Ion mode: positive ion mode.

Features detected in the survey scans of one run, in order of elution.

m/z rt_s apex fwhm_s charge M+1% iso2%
157.054 67 7.7e0 7 - - -
105.118 67 7.1e0 4 - - -
382.069 67 4.8e1 4 - - -
361.971 67 2.4e1 6 - - -
384.056 67 6.1e0 8 - - -
145.055 68 1.1e1 7 - - -
203.056 68 1.1e1 6 - - -
111.042 68 1.0e1 5 - - -
183.966 68 7.1e0 6 - - -
139.037 68 2.7e1 7 - - -
143.035 68 9.1e0 5 - - -
362.986 69 3.4e1 4 - - -
148.064 70 3.2e1 8 - - -
276.107 70 3.0e1 4 - - -
128.955 71 1.8e1 6 - - -
152.065 71 7.1e0 3 - - -
115.048 73 1.2e1 4 - - -
130.056 74 2.4e1 4 - - -
365.092 74 3.0e1 5 - - -
128.958 74 2.7e1 9 - - -
145.050 74 7.1e0 4 - - -
263.010 75 4.6e1 4 - - -
152.060 75 3.4e1 4 - - -
174.080 75 1.5e1 3 - - -
277.024 78 5.8e1 3 - - -
136.065 78 3.7e1 3 - - -
112.056 78 2.3e1 2 - - -
115.044 78 2.0e1 3 - - -
364.051 79 6.0e1 3 - - -
158.967 79 4.1e1 21 - - -
161.095 79 3.2e1 2 - - -
124.048 79 2.0e1 5 - - -
189.041 79 1.4e1 4 - - -
163.057 79 6.2e0 5 - - -
133.051 79 6.1e0 3 - - -
130.975 81 2.5e1 7 - - -
143.039 82 1.5e1 7 - - -
189.036 83 1.5e1 4 - - -
115.053 83 1.0e1 4 - - -
277.016 84 2.5e1 5 - - -
290.120 84 7.1e0 3 - - -
130.969 85 2.8e1 9 - - -
229.152 85 7.1e0 5 - - -
130.019 85 1.3e1 10 - - -
285.951 85 1.3e1 3 - - -
130.012 86 1.3e1 4 - - -
281.046 87 8.1e0 7 - - -
158.007 87 1.0e1 11 - - -
114.976 88 1.2e1 4 - - -
143.967 88 1.2e1 5 - - -
227.013 88 4.2e1 3 - - -
143.040 88 3.4e1 7 - - -
413.076 88 1.3e1 2 - - -
450.962 89 5.2e1 4 - - -
143.036 89 4.5e1 5 - - -
125.025 89 4.1e1 4 - - -
409.000 89 5.3e1 3 - - -
337.583 89 4.1e1 2 - - -
187.107 89 2.5e1 5 - - -
452.963 89 2.2e1 3 - - -
568.103 89 1.6e1 4 - - -
391.951 89 1.5e1 5 - - -
148.065 89 1.4e1 9 - - -
322.074 90 4.8e1 6 - - -
157.020 90 3.8e1 4 - - -
364.050 90 9.1e0 7 - - -
111.015 90 5.4e1 4 - - -
147.033 90 2.2e1 2 - - -
643.136 90 1.5e1 5 - - -
349.054 90 8.1e0 3 - - -
365.982 90 8.1e0 3 - - -
130.056 91 2.3e1 14 - - -
229.152 91 5.4e1 4 - - -
166.077 93 1.1e1 4 - - -
117.941 94 1.0e1 6 - - -
256.127 95 2.5e1 4 - - -
104.112 95 1.5e1 11 - - -
130.055 96 3.7e1 3 - - -
229.964 97 1.1e1 6 - - -
275.998 97 8.1e0 6 - - -
228.967 97 4.0e1 3 - - -
322.575 97 1.3e1 4 - - -
170.084 98 1.6e1 4 - - -
130.010 98 1.1e1 7 - - -
139.003 98 1.0e1 4 - - -
128.959 98 2.8e1 6 - - -
117.935 98 8.1e0 3 - - -
102.020 98 8.1e0 4 - - -
182.084 99 1.5e1 8 - - -
121.068 99 1.4e1 4 - - -
182.964 100 6.6e0 4 - - -
112.964 100 1.2e1 4 - - -
275.878 100 6.1e0 6 - - -
117.940 101 1.3e1 7 - - -
147.051 102 1.3e1 5 - - -
114.976 102 9.9e0 7 - - -
330.045 103 1.0e1 5 - - -
157.017 103 6.1e0 4 - - -
106.999 104 7.1e0 6 - - -
186.958 105 1.5e1 4 - - -
104.110 106 8.1e0 6 - - -
135.942 106 6.3e0 5 - - -
118.947 106 6.1e0 4 - - -
143.967 108 1.7e1 5 - - -
644.129 108 9.1e0 6 - - -
156.964 108 6.7e0 4 - - -
128.955 109 3.3e1 11 - - -
330.048 109 4.3e1 4 - - -
538.085 109 2.1e1 4 - - -
190.073 109 9.1e0 4 - - -
217.116 109 7.1e0 3 - - -
205.032 110 1.1e1 2 - - -
158.005 110 2.1e1 9 - - -
115.978 110 1.1e1 4 - - -
297.079 111 1.3e1 5 - - -
114.971 111 1.1e1 3 - - -
229.153 112 5.6e1 7 - - -
156.970 112 6.7e0 5 - - -
361.001 112 1.2e1 6 - - -
123.050 113 5.1e1 4 - - -
130.054 113 5.0e1 8 - - -
538.098 113 4.5e1 3 - - -
615.115 113 4.2e1 2 - - -
119.054 113 3.2e1 3 - - -
298.560 113 2.8e1 3 - - -
147.046 113 5.5e1 3 - - -
666.024 113 4.2e1 3 - - -
275.559 113 2.5e1 4 - - -
219.128 113 2.1e1 4 - - -
486.088 113 1.9e1 3 - - -
290.968 114 3.8e1 2 - - -
213.980 114 3.5e1 2 - - -
152.055 114 1.9e1 4 - - -
213.125 114 7.1e0 4 - - -
241.152 114 3.7e1 4 - - -
114.975 115 1.0e1 6 - - -
130.015 115 1.0e1 6 - - -
113.033 115 9.1e0 4 - - -
170.045 116 5.5e1 4 - - -
130.972 116 3.5e1 26 - - -
142.056 116 2.0e1 3 - - -
142.963 116 8.1e0 3 - - -
205.033 116 2.8e1 4 - - -
133.112 118 2.5e1 3 - - -
112.962 118 9.1e0 3 - - -
247.122 119 1.8e1 5 - - -
121.067 119 1.5e1 3 - - -
175.114 119 1.0e1 4 - - -
159.965 119 7.4e0 4 - - -
145.934 120 1.4e1 9 - - -
186.958 121 2.3e1 6 - - -
130.052 121 9.1e0 2 - - -
158.003 122 2.2e1 9 - - -
116.076 122 2.1e1 5 - - -
102.018 123 1.0e1 7 - - -
284.093 123 3.7e1 3 - - -
133.109 123 3.4e1 5 - - -
111.022 123 9.1e0 9 - - -
141.961 125 4.4e1 4 - - -
102.098 125 6.6e0 6 - - -
102.022 129 1.3e1 9 - - -
383.998 130 1.4e1 2 - - -
111.025 130 1.3e1 8 - - -
141.962 131 5.4e1 15 - - -
130.971 131 5.0e1 13 - - -
143.043 131 8.1e0 4 - - -
574.100 132 8.1e0 3 1 38 -
150.058 134 1.0e1 3 - - -
186.956 134 2.4e1 6 - - -
159.963 134 1.0e1 4 - - -
296.117 136 3.0e1 3 - - -
158.002 136 2.8e1 4 - - -
130.012 136 1.6e1 5 - - -
112.021 137 7.5e0 11 - - -
142.965 138 6.9e0 3 - - -
112.967 139 1.3e1 8 - - -
100.516 139 7.1e0 3 - - -
166.092 139 7.1e0 4 - - -
115.968 140 7.1e0 4 - - -
117.942 141 1.3e1 5 - - -
130.017 141 1.6e1 8 - - -
186.959 142 2.8e1 7 - - -
374.091 142 3.4e1 2 - - -
158.006 144 3.4e1 17 - - -
112.970 145 1.3e1 3 - - -
102.018 145 1.4e1 7 - - -
159.958 145 8.6e0 4 - - -
143.964 146 6.1e0 4 - - -
169.054 147 1.8e1 3 - - -
114.978 148 1.6e1 4 - - -
110.026 148 1.0e1 6 - - -
143.044 149 9.1e0 6 - - -
171.152 150 8.1e0 4 - - -
130.016 150 9.1e0 4 - - -
110.020 150 8.1e0 2 - - -
141.961 151 4.4e1 8 - - -
286.168 151 2.3e1 3 - - -
116.071 151 1.2e1 4 - - -
279.094 151 1.9e1 2 - - -
114.972 151 1.0e1 8 - - -
131.056 153 3.3e1 2 - - -
117.939 154 9.1e0 3 - - -
159.970 155 1.2e1 4 - - -
137.066 155 9.1e0 5 - - -
149.055 156 8.8e0 4 - - -
111.023 156 2.0e1 10 - - -
130.011 156 1.5e1 9 - - -
149.951 156 6.1e0 6 - - -
130.972 157 5.1e1 32 - - -
142.967 157 6.1e0 5 - - -
128.954 157 3.5e1 4 - - -
145.933 159 1.3e1 6 - - -
186.959 160 2.6e1 5 - - -
261.041 160 3.0e1 3 - - -
391.205 161 1.1e1 4 - - -
112.963 161 9.9e0 5 - - -
165.057 162 9.1e0 6 - - -
112.020 162 7.1e0 7 - - -
308.082 163 3.9e1 3 - - -
130.016 163 1.6e1 6 - - -
242.097 163 1.4e1 4 - - -
141.961 164 3.8e1 5 - - -
201.123 164 1.4e1 3 - - -
128.958 165 3.6e1 19 - - -
404.126 166 2.5e1 5 - - -
308.090 166 3.0e1 3 - - -
145.938 166 1.5e1 3 - - -
115.963 167 7.0e0 4 - - -
128.954 167 3.4e1 4 - - -
141.964 168 4.5e1 31 - - -
186.956 169 2.9e1 6 1 21 -
208.947 169 9.1e0 6 - - -
186.960 170 3.2e1 12 - - -
159.034 170 2.0e1 3 - - -
259.035 171 3.7e1 2 - - -
102.101 172 7.1e0 7 - - -
220.061 173 7.0e0 4 - - -
112.016 174 1.1e1 6 - - -
112.021 174 9.1e0 11 - - -
111.982 175 1.4e1 8 - - -
288.186 175 1.1e1 3 - - -
360.196 175 1.6e1 4 - - -
363.163 175 1.1e1 4 - - -
110.024 176 1.2e1 9 - - -
319.124 176 5.0e1 4 - - -
130.971 176 4.9e1 25 - - -
158.006 176 3.3e1 23 - - -
243.126 176 3.1e1 5 - - -
335.098 176 1.2e1 3 - - -
111.025 177 2.3e1 17 - - -
128.953 179 3.9e1 8 - - -
117.945 179 1.3e1 6 - - -
130.012 179 1.9e1 8 - - -
145.936 180 1.2e1 13 - - -
111.989 180 1.7e1 5 - - -
186.955 181 3.0e1 14 - - -
116.980 181 9.1e0 5 - - -
146.061 182 1.0e1 2 - - -
100.513 183 1.0e1 6 - - -
102.021 183 1.9e1 9 - - -
253.113 185 3.1e1 2 - - -
102.016 185 9.3e0 5 - - -
115.974 186 8.1e0 5 - - -
145.933 187 1.4e1 5 - - -
154.991 187 1.0e1 5 - - -
117.943 188 9.1e0 5 - - -
501.127 189 8.1e0 3 - - -
158.001 189 3.1e1 4 - - -
111.984 189 1.3e1 6 - - -
143.961 189 8.1e0 5 - - -
141.965 190 4.4e1 14 - - -
110.024 191 1.0e1 5 - - -
112.968 191 8.1e0 5 - - -
128.957 192 4.2e1 6 - - -
223.107 192 1.4e1 2 - - -
100.516 192 8.1e0 2 - - -
141.961 193 4.6e1 5 - - -
307.162 193 4.3e1 3 - - -
111.991 193 1.1e1 3 - - -
115.980 193 6.7e0 4 - - -
249.078 194 2.5e1 4 - - -
158.007 194 3.7e1 7 - - -
295.156 194 8.1e0 3 - - -
169.977 197 8.1e0 4 - - -
171.995 197 1.0e1 3 - - -
130.018 197 8.9e0 6 - - -
128.957 198 4.1e1 5 - - -
117.943 198 8.8e0 8 - - -
100.512 198 8.1e0 3 - - -
143.959 199 9.1e0 9 - - -
145.935 199 1.7e1 5 - - -
114.977 200 1.1e1 7 - - -
115.974 200 9.1e0 4 - - -
110.025 200 1.3e1 7 - - -
757.157 201 3.4e1 2 - - -
102.019 203 1.5e1 6 - - -
112.021 203 9.4e0 5 - - -
154.995 203 8.9e0 7 - - -
186.955 204 2.3e1 6 - - -
111.025 204 2.4e1 15 - - -
295.158 204 1.3e1 4 - - -
112.967 204 1.1e1 4 - - -
186.952 205 2.6e1 6 - - -
599.123 205 9.1e0 5 - - -
156.976 205 1.3e1 5 - - -
145.930 206 8.1e0 6 - - -
126.960 206 8.6e0 2 - - -
102.020 207 1.9e1 7 - - -
128.957 208 4.5e1 13 - - -
788.162 208 1.8e1 3 - - -
116.075 208 7.6e0 6 - - -
112.961 208 8.1e0 4 - - -
158.007 210 4.0e1 11 - - -
139.992 210 8.1e0 5 - - -
141.960 211 3.3e1 9 - - -
130.015 211 1.4e1 7 - - -
111.990 211 1.4e1 8 - - -
130.161 211 6.1e0 5 - - -
112.963 212 8.4e0 3 - - -
262.112 214 1.3e1 4 - - -
117.938 214 6.5e0 5 - - -
149.032 214 6.1e0 4 - - -
111.024 215 2.5e1 16 - - -
112.022 215 1.4e1 14 - - -
159.963 215 9.1e0 5 - - -
171.998 215 7.1e0 4 - - -
318.024 216 1.8e1 3 - - -
114.976 216 9.1e0 4 - - -
584.134 217 5.2e1 4 - - -
693.030 217 2.8e1 4 - - -
436.151 217 2.5e1 6 - - -
111.988 217 1.5e1 3 - - -
126.962 217 8.1e0 3 - - -
158.004 218 3.6e1 10 - - -
694.056 218 1.1e1 4 - - -
110.019 218 1.0e1 4 - - -
100.518 218 8.8e0 6 - - -
128.955 219 4.2e1 7 - - -
130.016 219 1.7e1 9 - - -
449.080 220 4.6e1 4 - - -
112.964 220 1.0e1 5 - - -
145.944 221 1.1e1 5 - - -
116.983 221 8.1e0 2 - - -
156.975 221 7.1e0 6 - - -
139.988 222 9.1e0 3 - - -
186.957 222 2.6e1 6 - - -
773.158 222 1.9e1 2 - - -
110.022 223 1.0e1 2 - - -
186.961 223 2.3e1 5 - - -
143.043 223 1.2e1 5 - - -
128.957 224 4.2e1 6 - - -
100.513 224 8.1e0 15 - - -
113.970 224 6.0e1 26 - - -
141.965 224 3.9e1 8 - - -
111.026 225 3.2e1 5 - - -
111.989 225 1.5e1 2 - - -
102.019 226 1.9e1 5 - - -
265.148 227 4.5e1 3 - - -
596.130 227 3.4e1 4 - - -
112.018 227 1.1e1 8 - - -
114.966 227 8.5e0 5 - - -
115.972 227 1.4e1 6 - - -
605.110 227 8.1e0 5 - - -
159.966 228 1.6e1 5 - - -
171.998 228 7.1e0 4 - - -
563.104 228 4.7e1 6 - - -
680.029 228 3.2e1 2 - - -
579.095 228 2.9e1 6 - - -
143.962 228 9.1e0 3 - - -
338.535 229 1.9e1 4 - - -
582.681 229 1.7e1 5 - - -
141.963 229 3.4e1 4 - - -
432.223 229 1.3e1 4 - - -
584.136 231 4.0e1 4 - - -
635.031 231 3.4e1 3 - - -
102.015 231 9.1e0 4 - - -
603.095 232 5.1e1 6 - - -
406.146 232 3.3e1 4 - - -
169.977 232 8.1e0 6 - - -
111.024 233 2.3e1 7 - - -
110.021 233 1.4e1 4 - - -
568.120 233 5.1e1 5 - - -
328.021 234 2.0e1 4 - - -
618.038 234 1.6e1 5 - - -
725.058 234 1.6e1 3 - - -
1228.126 234 1.2e1 2 - - -
705.074 235 1.1e1 3 - - -
1222.227 235 5.0e1 3 - - -
630.109 235 7.1e0 4 - - -
447.074 236 2.2e1 3 - - -
662.024 236 1.8e1 3 - - -
128.955 237 3.6e1 12 - - -
757.176 238 4.5e1 3 1 40 -
158.002 239 2.9e1 5 - - -
117.941 239 6.5e0 5 - - -
102.019 239 1.7e1 10 - - -
582.118 240 2.0e1 3 - - -
130.014 240 1.6e1 4 - - -
337.050 240 5.0e1 2 - - -
111.025 240 3.0e1 12 - - -
